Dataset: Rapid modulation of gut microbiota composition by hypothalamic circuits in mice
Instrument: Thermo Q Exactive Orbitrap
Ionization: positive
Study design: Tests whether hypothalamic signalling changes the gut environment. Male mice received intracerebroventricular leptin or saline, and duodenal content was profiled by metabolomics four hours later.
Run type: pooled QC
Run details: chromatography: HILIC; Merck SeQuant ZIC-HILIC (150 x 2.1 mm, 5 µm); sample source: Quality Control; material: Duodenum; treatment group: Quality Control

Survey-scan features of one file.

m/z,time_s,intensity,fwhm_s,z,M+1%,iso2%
84.0573,6,3.6e5,12,-,-,-
79.9897,6,2.4e5,9,-,-,-
84.0807,13,1.2e6,30,-,-,-
88.0392,13,8.9e5,43,-,-,-
108.0681,13,6.1e5,46,-,-,-
60.0446,13,3.7e5,10,-,-,-
103.0114,13,3.2e4,42,-,-,-
105.0423,16,7.8e5,13,-,-,-
88.0756,16,4.2e5,43,-,-,-
96.0573,16,6.0e4,26,-,-,-
282.1001,16,2.8e4,29,-,-,-
79.0291,23,4.4e5,46,-,-,-
61.0399,23,1.2e5,23,-,-,-
84.0442,23,8.2e4,29,-,-,-
105.0423,29,6.9e5,29,-,-,-
60.0810,29,1.8e5,26,-,-,-
62.0603,29,6.3e4,46,-,-,-
64.0160,33,8.2e5,43,-,-,-
84.0573,33,4.7e5,30,-,-,-
79.9897,33,4.0e5,36,-,-,-
148.9933,33,1.9e5,39,-,-,-
79.0416,33,1.2e5,39,-,-,-
95.0572,33,5.3e4,52,-,-,-
72.0808,36,4.9e5,26,-,-,-
60.0446,39,3.5e5,33,-,-,-
82.0526,39,6.7e4,26,-,-,-
96.0573,39,5.7e4,16,-,-,-
112.0869,39,3.6e4,49,-,-,-
83.0706,39,3.3e4,29,-,-,-
116.0705,42,1.1e6,16,-,-,-
309.2420,52,1.1e6,13,-,-,-
369.3512,55,9.3e5,13,1,31,-
372.3105,55,8.6e5,13,-,-,-
388.3048,55,3.1e5,17,-,-,-
279.2316,55,2.3e5,13,-,-,-
295.2264,55,2.1e5,10,-,-,-
312.2893,55,1.6e5,23,-,-,-
377.3211,55,8.0e4,17,-,-,-
84.0807,59,1.4e6,26,-,-,-
102.0913,59,1.1e6,40,-,-,-
180.1018,59,7.2e5,17,-,-,-
121.0648,59,6.3e5,17,-,-,-
324.2893,59,5.6e5,20,-,-,-
212.1281,59,5.5e5,10,-,-,-
251.1851,59,5.0e5,20,-,-,-
371.2791,59,4.6e5,10,-,-,-
355.2476,59,4.3e5,13,-,-,-
179.0637,59,3.7e5,13,-,-,-
351.2166,59,2.1e5,17,-,-,-
118.0651,59,1.9e5,17,-,-,-
321.2420,59,1.8e5,17,-,-,-
280.2632,59,1.6e5,27,-,-,-
143.1067,59,1.3e5,13,-,-,-
240.1440,59,1.2e5,30,-,-,-
389.2545,59,1.2e5,23,-,-,-
327.2526,59,1.1e5,20,-,-,-
239.1640,59,1.1e5,13,-,-,-
309.2059,59,1.1e5,13,-,-,-
226.1647,59,1.0e5,40,-,-,-
284.1854,59,1.0e5,27,-,-,-
319.2265,59,9.8e4,17,-,-,-
209.1383,59,8.4e4,23,-,-,-
223.1692,59,8.3e4,10,-,-,-
344.2427,59,7.7e4,13,-,-,-
175.1317,59,7.1e4,40,-,-,-
293.2109,59,7.1e4,20,-,-,-
440.3365,59,6.7e4,37,-,-,-
172.1331,59,6.5e4,30,-,-,-
165.1122,59,6.3e4,23,-,-,-
501.3072,62,1.1e6,10,-,-,-
84.0574,62,9.1e5,13,-,-,-
60.0447,62,9.0e5,13,-,-,-
261.1265,62,7.3e5,10,-,-,-
342.2384,62,6.8e5,10,-,-,-
427.3242,62,5.2e5,10,-,-,-
256.1751,62,4.7e5,23,-,-,-
137.0458,62,4.4e5,13,-,-,-
291.1700,62,3.7e5,10,-,-,-
239.1486,62,2.9e5,30,-,-,-
110.0200,62,2.6e5,13,-,-,-
285.2169,62,2.1e5,27,-,-,-
277.1545,62,1.9e5,10,-,-,-
321.1475,62,1.7e5,10,-,-,-
115.0865,62,1.6e5,20,-,-,-
191.0849,62,1.3e5,10,-,-,-
186.1488,62,1.1e5,27,-,-,-
219.0796,65,5.0e5,20,-,-,-
413.2753,65,2.4e5,10,-,-,-
385.2440,65,2.2e5,10,-,-,-
181.1334,65,2.1e5,10,-,-,-
208.1331,65,1.8e5,23,-,-,-
399.2597,65,1.6e5,10,-,-,-
300.1915,65,1.5e5,13,-,-,-
215.1389,69,1.0e6,13,-,-,-
201.1233,69,9.9e5,13,1,7,-
136.1120,69,3.0e5,17,-,-,-
144.1019,69,2.7e5,17,-,-,-
210.1487,72,5.4e5,20,-,-,-
114.0913,72,4.0e5,23,-,-,-
217.1181,72,3.6e5,17,-,-,-
150.0912,72,1.4e5,10,-,-,-
348.1913,72,7.4e4,53,-,-,-
111.0553,72,7.2e4,36,-,-,-
267.1715,72,5.7e4,20,-,-,-
166.1226,72,4.2e4,20,-,-,-
128.0818,72,3.9e4,26,-,-,-
116.0705,75,1.2e6,132,-,-,-
88.0393,75,8.7e5,20,-,-,-
71.0604,75,2.4e5,10,-,-,-
516.2987,75,2.4e5,17,1,32,-
174.1276,75,2.4e5,23,-,-,-
271.2011,75,2.0e5,13,-,-,-
390.2843,75,2.0e5,13,-,-,-
123.0852,75,1.9e5,20,-,-,-
60.0810,75,1.8e5,132,-,-,-
371.2423,75,1.7e5,17,-,-,-
138.0912,75,1.3e5,30,-,-,-
112.0869,75,1.2e5,13,-,-,-
480.2768,75,9.6e4,17,-,-,-
98.0712,75,9.5e4,17,-,-,-
111.0917,75,8.9e4,10,-,-,-
108.0808,75,8.2e4,17,-,-,-
294.2271,75,8.0e4,59,-,-,-
62.0603,75,7.6e4,30,-,-,-
304.1743,75,4.7e4,13,-,-,-
125.0709,75,4.6e4,20,-,-,-
139.0501,75,4.0e4,20,-,-,-
222.1486,75,3.6e4,20,-,-,-
206.1902,75,3.5e4,13,-,-,-
128.1432,75,3.4e4,17,-,-,-
158.0963,79,5.1e5,13,-,-,-
180.1017,79,3.7e5,13,-,-,-
305.1856,79,2.8e5,10,-,-,-
228.1591,79,2.3e5,20,-,-,-
212.1643,79,1.6e5,10,-,-,-
353.2317,79,1.5e5,17,-,-,-
357.2635,79,1.4e5,13,-,-,-
154.0861,79,1.3e5,33,-,-,-
126.0913,79,1.2e5,50,-,-,-
100.1120,79,1.1e5,33,-,-,-
389.2544,79,1.1e5,33,-,-,-
214.1436,79,9.9e4,30,-,-,-
638.3464,79,7.5e4,13,-,-,-
124.0869,79,6.6e4,63,-,-,-
170.0634,79,6.3e4,20,-,-,-
150.1277,79,4.3e4,20,-,-,-
116.1070,79,4.3e4,20,-,-,-
126.0659,79,3.1e4,17,-,-,-
242.1384,82,9.4e5,13,-,-,-
245.0952,82,7.0e5,13,-,-,-
256.1540,82,3.4e5,26,-,-,-
174.1123,82,2.2e5,13,-,-,-
79.9898,82,1.9e5,16,-,-,-
339.2524,82,1.7e5,13,-,-,-
129.1020,82,1.6e5,10,-,-,-
144.0807,82,1.3e5,13,-,-,-
172.0967,82,7.6e4,17,-,-,-
107.0604,82,5.3e4,40,-,-,-
140.0817,82,3.8e4,17,-,-,-
95.0568,82,3.7e4,20,-,-,-
130.1086,82,3.7e4,20,-,-,-
357.3553,82,2.9e4,20,-,-,-
212.1491,85,1.3e6,16,-,-,-
84.0807,85,1.3e6,13,-,-,-
563.2649,85,6.4e5,20,-,-,-
151.0964,85,6.3e5,33,-,-,-
168.1229,85,5.4e5,33,-,-,-
346.1787,85,4.3e5,13,-,-,-
64.0160,85,3.4e5,16,-,-,-
105.0423,85,3.2e5,16,-,-,-
186.1124,85,2.0e5,16,-,-,-
288.1549,85,1.1e5,23,-,-,-
147.9837,85,4.3e4,39,-,-,-
245.1493,89,1.4e6,16,-,-,-
356.2536,89,1.4e6,10,-,-,-
149.0743,89,1.4e6,13,-,-,-
372.2486,89,1.1e6,16,-,-,-
424.3050,89,1.0e6,13,-,-,-
239.1485,89,9.7e5,16,-,-,-
160.0967,89,9.0e5,16,-,-,-
360.1944,89,8.6e5,13,-,-,-
60.0446,89,8.2e5,86,-,-,-
376.1892,89,8.1e5,10,-,-,-
358.1789,89,5.9e5,16,-,-,-
300.2011,89,5.1e5,13,-,-,-
231.1336,89,5.0e5,16,-,-,-
244.1540,89,4.4e5,13,-,-,-
441.3067,89,4.2e5,13,-,-,-
212.1279,89,3.2e5,13,-,-,-
258.1697,89,3.1e5,20,-,-,-
146.0811,89,2.8e5,10,-,-,-
158.0811,89,2.1e5,20,-,-,-
483.3513,89,1.9e5,10,-,-,-
176.0375,89,1.8e5,16,-,-,-
76.0393,89,1.7e5,118,-,-,-
287.1961,89,1.4e5,23,-,-,-
369.3510,89,1.2e5,20,-,-,-
130.0499,89,9.4e4,20,-,-,-
164.0375,89,8.7e4,16,-,-,-
144.0655,89,8.6e4,16,-,-,-
